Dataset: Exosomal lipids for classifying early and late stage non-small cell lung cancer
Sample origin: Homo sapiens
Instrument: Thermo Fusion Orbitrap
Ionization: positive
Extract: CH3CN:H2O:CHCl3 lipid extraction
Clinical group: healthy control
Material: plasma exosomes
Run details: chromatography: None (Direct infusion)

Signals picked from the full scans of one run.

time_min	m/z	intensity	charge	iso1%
6.40	207.138	6.9e4	-	-
6.40	696.526	6.6e4	-	-
6.40	459.416	6.3e4	-	-
6.40	211.133	6.3e4	-	-
6.40	203.107	6.2e4	-	-
6.40	926.817	5.9e4	-	-
6.40	935.883	5.8e4	-	-
6.40	210.121	5.8e4	-	-
6.40	299.306	5.7e4	-	-
6.40	220.182	5.5e4	-	-
6.40	237.185	5.4e4	-	-
6.40	256.263	5.2e4	-	-
6.40	241.107	5.1e4	-	-
6.40	835.757	4.7e4	-	-
6.40	1000.788	4.6e4	-	-
6.40	473.279	4.6e4	-	-
6.40	284.258	4.4e4	-	-
6.40	496.340	4.4e4	-	-
6.40	698.255	4.4e4	-	-
6.40	256.162	4.4e4	-	-
6.40	294.240	4.4e4	-	-
6.40	465.143	4.2e4	-	-
6.40	656.458	4.0e4	-	-
6.49	463.150	9.1e4	-	-
6.49	430.265	8.7e4	-	-
6.49	626.844	7.9e4	-	-
6.49	424.897	7.3e4	-	-
6.49	515.891	6.7e4	-	-
6.49	546.831	6.2e4	-	-
6.49	614.819	5.9e4	-	-
6.49	668.870	5.5e4	-	-
6.49	537.169	5.3e4	-	-
6.49	719.854	4.7e4	-	-
6.49	610.915	4.1e4	-	-
6.49	542.927	4.1e4	-	-
6.58	226.951	1.2e6	-	-
6.58	566.889	9.2e5	1	9
6.58	430.914	8.7e5	1	8
6.58	498.901	7.8e5	1	8
6.58	634.876	5.8e5	1	13
6.58	362.926	5.8e5	-	-
6.58	556.860	2.8e5	-	-
6.58	624.847	2.6e5	-	-
6.58	488.872	2.5e5	-	-
6.58	420.885	2.3e5	-	-
6.58	294.939	2.1e5	-	-
6.58	608.877	1.6e5	-	-
6.58	540.889	1.5e5	-	-
6.58	352.897	1.3e5	-	-
6.58	216.923	1.3e5	-	-
6.58	760.822	1.1e5	-	-
6.58	560.872	1.1e5	-	-
6.58	676.864	9.2e4	-	-
6.58	558.857	9.1e4	-	-
6.58	490.869	8.4e4	-	-
6.58	583.879	8.0e4	-	-
6.58	628.859	7.7e4	-	-
6.58	447.904	7.2e4	-	-
6.58	504.858	7.1e4	-	-
6.58	709.136	6.9e4	-	-
6.58	404.915	6.4e4	-	-
6.58	505.174	6.3e4	-	-
6.58	694.832	6.2e4	-	-
6.58	422.882	6.2e4	-	-
6.58	572.845	6.2e4	-	-
6.58	598.848	6.1e4	-	-
6.58	828.810	5.6e4	-	-
6.58	669.180	5.6e4	-	-
6.58	468.870	5.5e4	-	-
6.58	696.847	5.5e4	-	-
6.58	474.940	5.4e4	-	-
6.58	744.852	4.7e4	-	-
6.58	737.167	4.6e4	-	-
6.58	777.123	4.3e4	-	-
6.67	601.193	5.9e4	-	-
6.67	530.861	5.0e4	-	-
6.67	533.205	5.0e4	-	-
6.67	288.922	4.8e4	-	-
6.76	219.174	4.6e6	1	17
6.76	193.122	2.2e6	1	11
6.76	221.154	1.1e6	1	15
6.76	209.117	5.2e5	-	-
6.76	702.864	3.9e5	-	-
6.76	255.159	3.4e5	-	-
6.76	249.185	2.8e5	-	-
6.76	279.232	2.2e5	-	-
6.76	239.128	2.1e5	-	-
6.76	283.190	2.0e5	-	-
6.76	223.133	2.0e5	-	-
6.76	225.112	1.9e5	-	-
6.76	271.154	1.7e5	-	-
6.76	237.148	1.4e5	-	-
6.76	838.838	1.2e5	-	-
6.76	269.175	1.2e5	-	-
6.76	253.180	1.1e5	-	-
6.76	472.902	1.1e5	-	-
6.76	191.107	1.0e5	-	-
6.76	225.149	9.8e4	-	-
6.76	267.159	9.8e4	-	-
6.76	253.143	8.9e4	-	-
